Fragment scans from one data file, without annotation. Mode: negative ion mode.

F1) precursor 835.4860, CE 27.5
111.0804	175
197.1177	897
209.1178	265
211.1333	177
245.1906	186
253.0928	369
289.1811	973
291.1967	409
307.1915	925
309.2072	999

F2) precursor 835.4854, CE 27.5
59.0126	56
71.0125	52
109.0647	82
111.0804	60
197.1177	275
253.0927	164
289.1810	999
290.1845	98
291.1967	180
309.2071	481

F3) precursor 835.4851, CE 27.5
61.9870	230
96.9589	137
171.1019	102
197.1176	272
253.0923	185
289.1809	999
290.1845	77
291.1965	201
307.1913	142
309.2069	577

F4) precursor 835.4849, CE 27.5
59.0125	63
109.0648	74
111.0805	63
197.1177	305
253.0927	173
289.1810	999
290.1843	89
291.1970	128
307.1911	57
309.2071	500

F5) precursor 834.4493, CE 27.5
61.9870	999

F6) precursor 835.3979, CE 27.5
59.0125	218
61.9871	122
71.0126	216
89.0232	142
101.0233	122
165.1276	99
183.1384	999
227.1283	85
791.4058	69
835.3972	927

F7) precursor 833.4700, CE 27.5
59.0125	60
71.0126	48
109.0647	70
185.1177	47
209.1178	88
245.1906	86
253.0927	96
289.1810	999
290.1845	87
307.1914	263

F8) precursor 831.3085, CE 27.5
123.0441	277
161.0235	439
189.0186	714
255.0517	303
277.0503	289
323.0555	281
338.0789	307
353.1028	436
531.0931	999
831.3129	369

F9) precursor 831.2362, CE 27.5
87.0075	238
159.0443	356
255.0661	211
256.0738	680
271.0975	327
282.0531	212
282.0893	160
297.0763	478
297.1128	223
831.2341	999

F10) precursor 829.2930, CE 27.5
277.0506	427
295.0612	268
322.0489	225
323.0560	451
337.0719	393
338.0795	541
353.1030	999
397.0928	255
785.3029	360
829.2930	914

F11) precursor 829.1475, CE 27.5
177.0187	350
271.0251	238
283.0252	412
300.0277	873
301.0344	174
311.0215	153
312.0278	610
313.0347	256
595.1306	672
607.1306	999

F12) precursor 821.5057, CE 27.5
61.9870	780
171.1017	194
195.1384	88
211.1334	985
253.0926	227
275.2016	76
291.1966	701
293.2122	999
294.2156	88
309.2080	80

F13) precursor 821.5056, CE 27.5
195.1384	85
197.1176	156
223.1335	59
253.0926	263
275.2017	73
291.1966	170
293.2122	999
294.2158	89
309.2070	621
310.2103	61

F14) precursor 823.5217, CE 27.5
59.0125	102
171.1019	206
211.1335	183
229.1442	130
235.0820	150
253.0926	300
277.2172	999
278.2206	93
309.2071	175
327.2176	899

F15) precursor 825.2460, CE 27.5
93.0333	399
119.0491	187
134.0363	185
163.0392	333
173.0447	771
191.0554	999
193.0499	162
295.0828	204
367.1033	722
397.1134	171

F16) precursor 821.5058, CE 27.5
111.0805	82
195.1386	82
197.1177	389
223.1335	68
253.0927	247
275.2018	65
291.1966	121
293.2123	999
294.2155	97
309.2072	516

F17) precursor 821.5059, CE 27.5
59.0125	60
111.0804	68
195.1384	89
197.1177	329
223.1336	66
253.0927	274
291.1967	111
293.2123	999
294.2155	102
309.2072	517

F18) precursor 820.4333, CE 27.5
61.9870	999
211.1335	30
291.1968	23
293.2123	72

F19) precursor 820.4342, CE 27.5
61.9870	999

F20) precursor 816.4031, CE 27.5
61.9870	999
80.9639	74

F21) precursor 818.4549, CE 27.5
61.9870	999

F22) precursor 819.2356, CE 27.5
108.0205	588
109.0289	106
134.0364	130
150.0314	158
152.0106	999
153.0185	74
165.0548	105
193.0498	92
429.1036	106
819.2349	516

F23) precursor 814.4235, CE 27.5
61.9870	999

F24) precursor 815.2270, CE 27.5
87.0075	204
159.0442	238
191.0551	152
225.0552	155
271.0606	197
286.0849	136
301.1084	208
327.0867	260
397.0912	145
815.2249	999

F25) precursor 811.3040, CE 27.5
121.0285	135
132.0207	132
134.0364	264
149.0235	706
160.0157	483
164.0470	492
175.0392	383
193.0499	216
223.0607	999
767.3182	407

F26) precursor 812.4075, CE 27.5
61.9870	999

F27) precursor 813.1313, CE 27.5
161.0236	89
189.0186	112
531.0938	395
532.0974	79
575.0823	80
596.1324	999
597.1364	195
640.1215	192
707.1415	332
751.1307	84

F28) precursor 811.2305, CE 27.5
159.0443	999
161.0598	283
173.0601	374
297.0768	430
312.1003	355
327.1238	482
338.0793	260
353.1030	454
793.2212	340
811.2307	695

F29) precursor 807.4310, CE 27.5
59.0125	362
61.9870	796
87.0074	258
96.9591	190
209.1176	999
211.1331	350
227.1290	216
253.0933	280
293.2122	731
807.4233	227

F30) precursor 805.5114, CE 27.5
59.0125	30
61.9870	31
71.0125	26
101.0232	23
195.1384	78
223.1336	53
253.0925	188
275.2017	75
293.2122	999
294.2153	83

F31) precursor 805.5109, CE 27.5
59.0125	32
71.0126	26
101.0232	24
195.1384	81
223.1334	59
253.0927	150
275.2015	59
293.2122	999
294.2156	101

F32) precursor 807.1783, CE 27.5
125.0233	515
150.0315	501
165.0549	470
175.0390	458
193.0497	477
333.0988	485
669.1251	999
687.1360	927
699.1354	409
717.1462	553

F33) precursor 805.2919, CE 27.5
134.0364	367
149.0235	316
149.0599	248
150.0313	699
165.0548	734
193.0500	399
195.0654	225
361.1654	475
509.2180	999
557.2390	413

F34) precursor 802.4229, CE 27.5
61.9870	999

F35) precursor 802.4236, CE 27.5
61.9870	999

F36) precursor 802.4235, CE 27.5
61.9870	999

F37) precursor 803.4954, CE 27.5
59.0125	52
61.9871	40
109.0648	76
245.1912	43
253.0925	100
277.2173	625
278.2206	65
289.1810	999
290.1844	112
307.1920	48

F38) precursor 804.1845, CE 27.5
151.0025	69
178.9977	48
243.0297	86
255.0297	208
271.0247	519
272.0297	51
300.0275	999
301.0332	154
741.1884	713
742.1906	129

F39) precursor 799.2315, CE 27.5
87.0074	172
159.0443	266
241.0501	144
255.0662	151
256.0739	513
271.0976	257
282.0530	195
297.0765	328
297.1128	151
799.2298	999

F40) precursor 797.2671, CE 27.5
59.0125	110
87.0075	312
251.0715	75
267.0661	110
279.0661	143
323.0558	127
338.0794	148
341.1027	194
353.1028	999
354.1067	106

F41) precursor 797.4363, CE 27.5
71.0125	113
78.9847	96
79.9560	167
80.9639	999
94.9796	212
148.9906	89
152.9854	86
164.9854	177
225.0069	333
797.4361	968

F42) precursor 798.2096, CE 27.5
177.0187	919
204.0294	999
256.0738	332
299.0190	404
322.0357	745
339.0387	579
340.0453	765
662.1930	576
780.2031	613
798.2057	425

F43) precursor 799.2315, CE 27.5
87.0074	151
159.0442	296
255.0663	144
256.0738	436
271.0976	271
282.0529	149
295.0616	159
297.0765	342
297.1131	156
799.2304	999

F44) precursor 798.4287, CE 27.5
61.9870	999

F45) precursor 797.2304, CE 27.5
134.0363	178
160.0158	268
175.0393	485
193.0500	249
269.0453	119
297.0404	923
312.0639	207
327.0874	999
328.0909	107
469.1350	226

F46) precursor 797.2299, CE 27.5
85.0282	342
87.0076	373
113.0234	402
134.0364	767
193.0501	408
267.0709	562
353.1027	430
443.1191	999
603.1721	342
797.2271	400

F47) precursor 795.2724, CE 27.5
134.0364	627
149.0236	215
149.0600	130
150.0314	499
165.0550	449
178.0265	219
193.0500	999
195.0658	281
341.1028	410
389.1244	472

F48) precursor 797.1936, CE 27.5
147.0443	116
173.0599	136
201.0914	234
204.0788	129
215.0708	110
216.0786	120
227.1073	279
245.1180	218
289.1080	224
333.0978	999

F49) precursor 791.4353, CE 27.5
61.9870	926
71.0126	281
209.1175	910
277.2180	916
279.1967	687
279.2320	999
293.2117	717
343.0820	284
447.2509	458
791.4335	312

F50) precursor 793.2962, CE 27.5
73.0282	84
99.9247	99
116.9275	999
117.0183	156
117.9276	47

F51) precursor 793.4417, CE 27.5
59.0126	70
61.9870	71
71.0126	89
75.0075	443
85.0283	289
87.0076	65
113.0233	145
455.3522	94
631.3856	207
793.4379	999

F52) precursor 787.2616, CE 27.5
59.0125	297
61.9871	396
96.9588	478
123.0441	322
183.1384	775
249.0922	376
341.2326	514
415.1550	705
507.1809	999
539.2083	872

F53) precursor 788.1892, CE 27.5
61.9870	430
151.0028	41
227.0347	207
255.0298	426
256.0364	69
284.0326	999
285.0397	325
286.0436	31
725.1935	672
726.1964	127

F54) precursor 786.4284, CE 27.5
61.9870	999

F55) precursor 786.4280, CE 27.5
61.9870	999

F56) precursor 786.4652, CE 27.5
59.0125	159
61.9869	54
71.0126	68
85.0283	44
87.0075	54
100.0392	95
579.3892	52
597.4021	150
742.4745	999
743.4766	202

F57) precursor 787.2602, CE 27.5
108.0206	137
123.0441	174
135.0442	123
183.1384	116
249.0919	201
341.1185	155
415.1555	138
507.1812	125
539.2076	999
540.2102	178

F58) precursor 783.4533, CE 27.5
59.0127	89
61.9871	96
71.0126	64
209.1176	214
211.1334	999
253.0932	155
277.2176	253
293.2123	562
294.2165	79
447.2233	79

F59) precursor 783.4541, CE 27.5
61.9871	183
71.0126	90
79.9560	88
80.9639	571
94.9795	112
164.9854	102
209.1177	720
225.0074	177
227.1284	112
277.2172	999

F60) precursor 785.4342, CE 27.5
147.0442	143
172.0521	143
173.0600	207
187.0756	150
201.0914	305
204.0786	162
227.1072	344
245.1180	259
289.1081	217
333.0979	999

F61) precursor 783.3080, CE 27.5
59.0125	56
117.0337	59
134.0363	854
149.0599	70
160.0157	77
175.0392	80
177.0186	264
189.0186	100
193.0499	999
194.0536	51

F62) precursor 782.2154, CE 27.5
151.0027	324
177.0187	392
204.0297	478
301.0353	286
306.0411	503
323.0433	389
324.0512	999
341.0539	407
764.2050	443
782.2145	720

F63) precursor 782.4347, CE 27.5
61.9870	999

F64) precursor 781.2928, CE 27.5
59.0125	34
117.0336	52
134.0363	800
135.0396	39
149.0600	57
160.0157	73
175.0392	98
193.0500	999
194.0532	53
737.3033	38

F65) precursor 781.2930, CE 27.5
59.0125	53
117.0334	58
134.0363	920
149.0598	80
160.0157	78
175.0393	97
193.0499	999
194.0535	57
455.1343	34
737.2973	37

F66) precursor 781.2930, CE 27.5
59.0125	47
117.0336	48
134.0363	815
135.0397	29
149.0599	66
160.0160	74
175.0394	100
193.0499	999
194.0533	64
737.3032	28

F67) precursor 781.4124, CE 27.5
61.9871	239
78.9577	251
79.9561	80
80.9640	435
94.9797	89
209.1177	219
225.0071	148
241.0119	123
255.2332	142
781.4091	999

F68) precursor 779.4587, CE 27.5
59.0125	177
71.0126	255
75.0075	133
85.0283	133
87.0075	85
89.0232	81
99.0075	124
101.0232	117
113.0233	95
779.4590	999

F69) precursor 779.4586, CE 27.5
59.0126	62
61.9872	63
71.0125	114
75.0074	410
85.0282	233
87.0074	52
99.0075	53
101.0231	52
113.0233	130
779.4582	999

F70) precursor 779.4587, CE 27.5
59.0125	177
71.0126	255
75.0075	133
85.0283	133
87.0075	85
89.0232	81
99.0075	124
101.0232	117
113.0233	95
779.4590	999

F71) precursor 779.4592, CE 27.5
59.0125	238
80.9639	68
195.1385	106
205.1228	110
223.1335	999
224.1371	56
253.0927	92
277.2172	700
278.2206	59
459.2233	146

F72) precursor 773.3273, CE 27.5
61.9871	20
78.9578	88
79.9561	32
96.9589	999

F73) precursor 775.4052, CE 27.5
61.9871	544
71.0124	115
78.9577	192
96.9591	130
209.1179	999
227.1277	205
253.0923	192
293.2124	725
445.2079	123
775.4083	343

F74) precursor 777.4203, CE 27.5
59.0125	105
201.1132	363
209.1178	968
227.1286	229
235.0808	101
253.0921	182
277.2176	999
278.2200	98
437.1997	96
777.4167	268

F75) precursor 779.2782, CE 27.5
134.0364	917
149.0599	127
160.0157	127
175.0393	216
193.0500	999
235.0606	214
265.0717	400
307.0822	112
325.0927	195
367.1035	319

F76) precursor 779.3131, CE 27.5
172.0523	330
185.0602	314
187.0759	333
201.0915	535
215.0710	418
229.0868	286
243.1025	309
297.1493	428
315.1595	271
779.3124	999

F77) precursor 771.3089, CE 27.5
59.0125	45
87.0440	65
117.0335	55
134.0363	796
149.0597	64
160.0157	78
171.1017	51
175.0393	104
193.0499	999
194.0535	48

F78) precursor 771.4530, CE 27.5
59.0125	110
61.9870	188
71.0125	86
171.1019	81
209.1176	999
227.1284	119
253.0927	170
275.2020	89
293.2121	594
327.2184	80

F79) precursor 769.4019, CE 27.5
59.0125	101
61.9871	84
71.0125	117
171.1016	119
197.1177	624
209.1177	147
225.1124	136
253.0922	76
309.2072	93
769.4020	999

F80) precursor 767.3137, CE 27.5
59.0125	62
117.0334	59
134.0364	820
135.0394	39
149.0601	63
160.0158	79
175.0392	79
193.0500	999
194.0533	64
723.3234	50

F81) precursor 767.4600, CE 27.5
59.0126	150
61.9870	39
80.9639	84
183.1382	65
211.1334	999
212.1368	56
253.0928	77
277.2172	559
278.2207	67
447.2221	64

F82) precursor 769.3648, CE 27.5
59.0125	708
71.0125	213
87.0076	109
89.0232	118
99.0076	201
113.0232	101
187.1123	119
223.1334	207
519.2440	205
769.3654	999

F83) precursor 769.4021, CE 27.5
59.0125	98
61.9870	70
69.0332	73
71.0125	84
179.1073	90
197.1176	769
209.1180	67
291.1964	60
309.2066	65
769.4016	999

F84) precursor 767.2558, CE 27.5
119.0491	365
137.0234	507
147.0442	898
148.0521	358
192.0421	587
267.0718	515
333.0981	999
353.1035	373
413.1087	434
603.1717	410

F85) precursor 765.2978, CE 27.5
59.0125	31
117.0335	53
134.0363	788
135.0392	31
149.0599	62
160.0157	70
175.0393	95
193.0499	999
194.0534	46
721.3078	51

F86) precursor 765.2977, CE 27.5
59.0125	49
99.0075	37
117.0337	53
134.0363	781
149.0599	67
160.0157	93
175.0393	104
193.0500	999
194.0532	57
721.3054	38

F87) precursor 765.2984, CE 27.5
59.0125	56
117.0335	48
134.0364	798
149.0599	65
160.0159	67
175.0392	87
193.0500	999
194.0531	54
299.0565	58
300.0593	57

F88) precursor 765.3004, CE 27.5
59.0125	71
71.0126	60
99.0076	54
117.0337	55
134.0363	787
147.0442	84
149.0599	68
160.0157	72
175.0393	111
193.0500	999

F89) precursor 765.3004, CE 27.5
59.0125	71
71.0126	60
99.0076	54
117.0337	55
134.0363	787
147.0442	84
149.0599	68
160.0157	72
175.0393	111
193.0500	999

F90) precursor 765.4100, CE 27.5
71.0127	111
78.9846	100
79.9560	155
80.9639	999
94.9796	213
148.9902	84
152.9854	91
164.9855	164
225.0070	308
765.4108	914

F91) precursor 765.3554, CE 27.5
60.9918	178
87.0075	24
88.0027	21
88.9868	999
89.0232	136

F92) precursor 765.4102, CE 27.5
61.9870	102
71.0125	81
78.9846	61
79.9561	139
80.9639	729
94.9796	165
148.9906	59
164.9855	126
225.0070	220
765.4102	999

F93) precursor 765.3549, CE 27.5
60.9918	169
87.0074	29
88.0027	24
88.9868	999
89.0231	168

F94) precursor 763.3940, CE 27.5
71.0125	59
78.9846	55
79.9560	119
80.9639	698
94.9796	155
148.9901	54
152.9856	51
164.9855	107
225.0067	198
763.3940	999

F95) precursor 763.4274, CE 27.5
59.0126	107
71.0126	172
75.0075	105
85.0283	82
89.0231	53
99.0076	89
113.0237	49
455.3540	65
569.3847	55
763.4276	999

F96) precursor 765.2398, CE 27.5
59.0126	28
80.9639	36
117.0336	52
119.0491	584
133.0285	46
145.0285	159
147.0437	44
163.0392	999
164.0427	42
239.1075	88

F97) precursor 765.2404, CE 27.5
61.9870	158
117.0335	49
119.0492	560
133.0286	59
145.0286	140
163.0392	999
164.0427	43
239.1074	80
721.2516	28

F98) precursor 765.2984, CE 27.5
59.0125	56
117.0335	48
134.0364	798
149.0599	65
160.0159	67
175.0392	87
193.0500	999
194.0531	54
299.0565	58
300.0593	57

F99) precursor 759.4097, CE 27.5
61.9870	278
78.9579	97
152.9956	82
209.1178	561
227.1283	84
253.0922	98
277.2169	999
278.2204	97
279.2330	129
499.2349	82

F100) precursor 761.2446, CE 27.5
135.0442	75
254.0216	51
269.0455	85
271.0975	158
297.0403	735
298.0441	67
311.0559	35
312.0636	153
327.0872	999
328.0905	101
